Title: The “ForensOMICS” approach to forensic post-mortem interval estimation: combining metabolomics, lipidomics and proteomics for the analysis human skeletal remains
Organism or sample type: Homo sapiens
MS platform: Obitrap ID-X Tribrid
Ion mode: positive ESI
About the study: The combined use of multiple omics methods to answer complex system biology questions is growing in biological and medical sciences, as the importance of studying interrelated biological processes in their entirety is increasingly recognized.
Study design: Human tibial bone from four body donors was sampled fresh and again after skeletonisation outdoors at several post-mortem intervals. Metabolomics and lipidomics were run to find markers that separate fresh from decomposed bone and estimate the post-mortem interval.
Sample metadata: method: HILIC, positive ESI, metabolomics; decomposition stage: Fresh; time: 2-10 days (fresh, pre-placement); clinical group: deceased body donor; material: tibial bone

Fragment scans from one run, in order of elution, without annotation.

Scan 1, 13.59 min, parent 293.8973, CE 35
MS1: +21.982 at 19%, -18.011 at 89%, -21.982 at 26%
```
173.459|100;
147.359|80;
147.368|69;
147.350|58;
103.416|56;
147.379|54;
147.387|52;
121.723|51;
57.252|42;
61.280|42;
79.171|41;
130.943|41;
233.242|39;
93.224|38
```

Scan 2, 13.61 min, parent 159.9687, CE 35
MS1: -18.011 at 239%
```
93.036|100;
92.052|87;
79.096|48
```

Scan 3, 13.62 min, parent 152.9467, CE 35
```
102.021|100;
130.016|89;
107.000|70;
126.054|45;
88.920|35;
108.044|35
```

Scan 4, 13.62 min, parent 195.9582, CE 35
```
173.460|100;
147.364|85;
147.356|73;
147.374|73;
147.346|72;
147.418|52;
89.271|46;
71.364|45;
103.277|45;
88.081|43;
66.177|43;
160.877|41;
147.337|40;
72.731|40;
97.295|38
```

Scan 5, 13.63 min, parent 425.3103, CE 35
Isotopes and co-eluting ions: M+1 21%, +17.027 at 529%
```
298.846|100;
374.871|94;
110.875|93;
69.945|90;
74.083|88;
163.882|81;
245.727|81
```

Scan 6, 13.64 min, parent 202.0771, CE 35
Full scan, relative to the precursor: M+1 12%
```
202.077|100;
102.091|4;
164.811|4;
169.979|3;
97.960|3;
103.884|3
```

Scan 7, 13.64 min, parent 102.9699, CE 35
```
86.060|100;
58.194|15
```

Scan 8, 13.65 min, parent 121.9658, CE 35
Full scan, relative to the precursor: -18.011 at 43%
```
93.057|100;
80.049|61;
93.986|40
```

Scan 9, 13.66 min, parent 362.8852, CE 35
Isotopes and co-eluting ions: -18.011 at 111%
```
309.764|100;
227.853|96;
65.027|92;
350.822|89;
244.167|88;
67.014|84;
142.899|83;
67.073|83;
67.052|78
```

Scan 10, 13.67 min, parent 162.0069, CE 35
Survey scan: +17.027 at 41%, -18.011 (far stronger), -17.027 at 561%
```
128.984|100;
128.978|95;
120.110|93;
72.066|75
```

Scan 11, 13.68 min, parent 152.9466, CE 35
```
130.016|100;
107.000|87;
102.021|77;
126.054|37;
100.075|36
```

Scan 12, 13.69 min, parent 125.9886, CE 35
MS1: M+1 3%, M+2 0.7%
```
84.959|100;
56.965|57;
102.970|20;
120.980|7
```

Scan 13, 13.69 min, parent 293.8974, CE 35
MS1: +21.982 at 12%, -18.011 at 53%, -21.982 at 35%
```
147.360|100;
173.463|84;
147.370|83;
147.352|74;
147.380|69;
170.171|56;
61.113|54;
63.568|53;
130.455|53;
147.334|52;
124.718|50;
124.636|47;
101.344|47;
147.342|45;
67.858|43
```

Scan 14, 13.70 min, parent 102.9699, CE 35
```
86.060|100;
56.964|25;
84.959|14;
53.990|11
```

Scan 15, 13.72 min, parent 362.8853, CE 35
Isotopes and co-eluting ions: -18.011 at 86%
```
173.458|100;
67.371|22;
240.732|22;
179.506|21;
83.460|21;
95.614|21;
105.730|21;
169.167|21;
267.442|20;
218.537|20;
133.447|19;
140.270|19
```

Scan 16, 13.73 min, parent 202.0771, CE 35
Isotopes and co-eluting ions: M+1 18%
```
202.077|100;
102.091|4;
57.000|4;
61.046|3
```

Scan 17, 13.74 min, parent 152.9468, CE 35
```
107.000|100;
102.021|77;
130.016|52;
108.044|32;
147.975|28
```

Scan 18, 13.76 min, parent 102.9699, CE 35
```
86.060|100;
56.965|33;
96.425|17;
66.660|16;
52.764|15;
60.293|15;
54.046|14;
66.505|14;
63.469|14;
61.773|14;
56.362|14;
67.619|13;
96.421|12
```

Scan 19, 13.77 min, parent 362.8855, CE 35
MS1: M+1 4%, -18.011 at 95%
```
128.995|100;
310.933|79;
63.929|78;
286.345|77
```

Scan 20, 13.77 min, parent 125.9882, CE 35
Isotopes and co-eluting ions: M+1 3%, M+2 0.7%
```
84.959|100;
56.965|56;
102.970|23;
120.980|6;
125.986|4
```

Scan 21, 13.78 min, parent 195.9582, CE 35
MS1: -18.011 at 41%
```
90.063|100;
175.945|73;
73.028|71;
99.921|68;
149.885|63
```

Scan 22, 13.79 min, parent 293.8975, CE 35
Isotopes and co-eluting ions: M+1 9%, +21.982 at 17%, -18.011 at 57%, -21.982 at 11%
```
230.838|100;
57.911|94;
68.941|93;
79.018|90;
184.091|84;
89.069|83
```

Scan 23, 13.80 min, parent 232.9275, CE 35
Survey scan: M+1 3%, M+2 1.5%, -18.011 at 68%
```
173.458|100;
213.041|24;
159.606|22;
193.309|22;
82.548|22;
59.503|21;
75.605|20;
66.859|20
```

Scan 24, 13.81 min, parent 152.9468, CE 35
```
107.000|100;
130.016|86;
102.021|80;
148.489|37;
65.193|37;
69.609|35;
107.689|34;
115.194|34;
62.364|33;
98.173|33;
52.341|31;
81.594|31
```

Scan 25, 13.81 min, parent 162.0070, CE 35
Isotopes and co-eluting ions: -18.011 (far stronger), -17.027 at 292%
```
138.992|100;
143.917|70;
117.098|64
```

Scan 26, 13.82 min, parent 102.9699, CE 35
```
86.060|100;
56.965|31;
68.758|17;
75.739|15;
71.299|14;
74.876|14
```

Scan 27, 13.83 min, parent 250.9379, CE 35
```
59.049|100;
98.984|69;
206.217|11;
88.928|10;
91.002|10
```

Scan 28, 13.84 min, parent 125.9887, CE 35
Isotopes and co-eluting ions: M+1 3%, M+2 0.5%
```
84.959|100;
56.964|55;
102.970|20;
120.980|5
```

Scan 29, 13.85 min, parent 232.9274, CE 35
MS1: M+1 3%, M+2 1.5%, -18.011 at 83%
```
173.461|100;
99.997|27;
114.645|26;
78.437|25;
109.260|25;
225.265|24;
91.303|23;
120.147|23;
54.117|22;
128.708|22
```

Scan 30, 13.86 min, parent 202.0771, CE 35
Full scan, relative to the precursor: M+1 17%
```
202.077|100;
173.460|9;
147.356|7;
147.347|7;
147.366|7;
147.385|5;
147.338|5;
147.375|4;
82.526|4;
112.630|4;
169.460|4;
55.198|4;
182.380|3;
52.625|3;
60.484|3;
70.521|3
```

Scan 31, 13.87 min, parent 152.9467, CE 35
```
102.021|100;
130.016|64;
107.000|55;
108.044|39;
94.079|29
```

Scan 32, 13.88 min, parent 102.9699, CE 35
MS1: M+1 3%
```
86.060|100;
56.965|20;
66.088|15;
72.934|11
```

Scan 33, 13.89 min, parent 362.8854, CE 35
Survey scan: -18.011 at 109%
```
83.886|100;
145.925|91;
119.003|90;
353.043|90;
69.950|79
```

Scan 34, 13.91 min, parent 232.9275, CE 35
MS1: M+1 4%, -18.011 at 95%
```
78.974|100;
78.981|90;
206.080|86;
151.110|81
```

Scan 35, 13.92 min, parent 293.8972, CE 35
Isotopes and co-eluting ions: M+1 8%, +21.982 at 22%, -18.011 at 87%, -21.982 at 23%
```
101.059|100;
92.087|88;
136.982|85;
171.824|72;
86.894|71
```

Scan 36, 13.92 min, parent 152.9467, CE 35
```
107.000|100;
130.016|71;
102.021|56;
121.188|39;
52.675|38;
74.486|38;
62.579|37;
61.866|34;
147.670|34;
96.613|33;
84.281|32
```

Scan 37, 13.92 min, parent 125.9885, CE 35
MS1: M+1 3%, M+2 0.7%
```
84.959|100;
56.965|59;
102.970|23;
120.980|7;
53.038|4
```

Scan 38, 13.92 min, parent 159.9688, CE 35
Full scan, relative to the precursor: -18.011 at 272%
```
93.036|100;
92.052|82;
136.042|51;
98.865|37;
85.101|36;
74.988|34
```

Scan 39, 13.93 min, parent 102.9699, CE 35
```
86.060|100;
56.965|25;
50.389|12;
100.683|12;
69.167|11
```

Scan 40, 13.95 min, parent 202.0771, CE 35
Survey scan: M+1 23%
```
202.077|100;
102.091|6;
126.964|4;
80.009|4;
95.945|3;
97.043|3;
143.971|3
```
